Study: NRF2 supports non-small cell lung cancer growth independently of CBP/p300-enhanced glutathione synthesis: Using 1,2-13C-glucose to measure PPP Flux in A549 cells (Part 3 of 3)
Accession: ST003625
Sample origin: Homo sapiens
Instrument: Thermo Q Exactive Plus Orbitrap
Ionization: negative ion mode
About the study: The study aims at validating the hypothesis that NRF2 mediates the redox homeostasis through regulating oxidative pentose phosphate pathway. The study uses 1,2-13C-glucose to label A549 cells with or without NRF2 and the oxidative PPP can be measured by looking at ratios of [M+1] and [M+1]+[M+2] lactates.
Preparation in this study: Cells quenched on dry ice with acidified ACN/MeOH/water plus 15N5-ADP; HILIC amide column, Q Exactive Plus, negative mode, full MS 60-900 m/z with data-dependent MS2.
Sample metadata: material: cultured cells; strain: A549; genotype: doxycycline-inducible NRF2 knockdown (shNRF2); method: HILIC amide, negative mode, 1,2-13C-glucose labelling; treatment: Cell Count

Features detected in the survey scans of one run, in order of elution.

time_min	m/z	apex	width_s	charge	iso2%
4.81	89.023	3.2e6	2	-	-
4.81	114.932	9.2e5	2	-	-
4.81	226.986	4.9e5	2	-	-
4.81	388.066	4.3e5	2	-	-
4.82	337.035	1.8e6	4	-	-
4.82	117.009	1.1e6	2	-	-
4.82	193.026	9.4e5	6	1	-
4.82	538.048	4.0e5	2	-	-
4.82	537.044	4.0e5	2	-	-
4.82	229.010	3.7e5	2	-	-
4.82	96.008	1.8e6	1	-	-
4.82	322.045	5.8e5	3	-	-
4.82	196.994	3.4e5	6	-	-
4.82	417.028	1.5e6	2	1	11
4.82	475.088	1.1e6	2	1	19
4.82	225.099	4.0e5	3	-	-
4.83	566.124	2.1e6	3	1	17
4.83	473.082	1.7e6	2	1	-
4.83	282.558	1.3e6	3	2	-
4.83	443.071	8.8e5	2	1	-
4.83	133.008	6.6e5	5	-	-
4.83	445.078	5.3e5	2	-	-
4.83	323.048	4.5e5	3	-	-
4.83	141.010	3.4e5	6	-	-
4.83	403.009	5.3e6	3	1	13
4.83	325.065	2.7e6	2	1	-
4.83	128.034	2.4e6	2	-	-
4.83	96.008	2.3e6	1	-	-
4.83	146.045	2.1e6	2	1	7
4.83	607.175	1.2e6	2	1	29
4.83	198.999	1.1e6	2	-	-
4.83	500.986	3.5e5	2	1	-
4.84	114.055	2.2e6	9	-	-
4.84	307.097	1.5e6	2	1	11
4.84	423.043	8.7e5	2	1	-
4.84	289.087	5.8e5	2	-	-
4.84	226.035	5.4e5	2	-	-
4.84	387.045	5.3e5	2	-	-
4.84	443.017	4.3e5	3	-	-
4.84	565.120	4.2e5	1	-	-
4.84	405.074	3.7e5	2	-	-
4.84	307.115	3.5e5	3	-	-
4.84	325.035	7.1e5	2	-	-
4.84	312.964	6.6e5	2	-	-
4.84	265.043	5.3e5	2	-	-
4.84	249.976	5.3e5	21	-	-
4.84	194.905	3.8e5	6	-	-
4.84	310.957	3.6e5	3	-	-
4.85	491.083	1.7e6	2	1	19
4.85	225.008	4.4e5	1	-	-
4.85	61.017	4.6e6	5	-	-
4.85	489.077	1.9e6	2	1	-
4.85	254.900	1.8e6	3	-	-
4.85	132.963	7.8e5	3	-	-
4.85	251.020	4.5e5	2	-	-
4.85	240.999	3.4e5	2	-	-
4.86	333.059	3.9e6	2	1	-
4.86	256.907	1.8e6	3	-	-
4.86	335.066	1.4e6	2	-	-
4.86	91.030	1.4e6	6	-	-
4.86	210.991	6.5e5	4	-	-
4.86	342.975	5.8e5	1	-	-
4.86	291.971	4.4e5	2	-	-
4.86	260.089	4.0e5	2	-	-
4.86	186.992	5.1e6	3	-	-
4.86	266.900	4.0e6	2	1	-
4.86	155.001	3.2e6	11	-	-
4.86	268.907	2.8e6	2	1	-
4.86	334.958	2.4e6	1	1	-
4.86	324.964	2.3e6	1	-	-
4.86	354.975	1.4e6	1	-	-
4.86	322.958	1.1e6	1	-	-
4.86	326.971	8.4e5	2	-	-
4.86	286.918	7.1e5	2	-	-
4.86	352.968	6.7e5	1	-	-
4.86	356.981	5.5e5	1	-	-
4.86	160.911	4.6e5	18	-	-
4.86	246.941	4.1e5	1	-	-
4.87	336.964	3.6e6	1	1	-
4.87	338.971	1.1e6	2	-	-
4.87	150.970	6.6e5	2	-	-
4.87	244.952	4.1e5	2	-	-
4.87	254.949	4.2e6	3	-	-
4.87	282.953	4.1e6	3	-	-
4.87	252.942	3.8e6	3	1	7
4.87	284.960	2.9e6	3	-	-
4.87	225.004	2.2e6	3	1	-
4.87	148.964	8.5e5	2	-	-
4.87	592.047	3.9e5	2	-	-
4.88	261.020	2.5e6	2	1	13
4.88	212.971	1.6e6	2	-	-
4.88	590.040	8.7e5	3	1	-
4.88	158.938	7.2e5	16	-	-
4.88	216.919	6.9e5	3	-	-
4.88	565.048	6.7e5	3	-	-
4.88	63.119	5.7e5	2	-	-
4.88	79.956	4.6e5	1	-	-
4.88	593.050	3.5e5	3	-	-
4.88	344.029	3.5e5	1	-	-
4.88	566.051	1.4e6	3	-	-
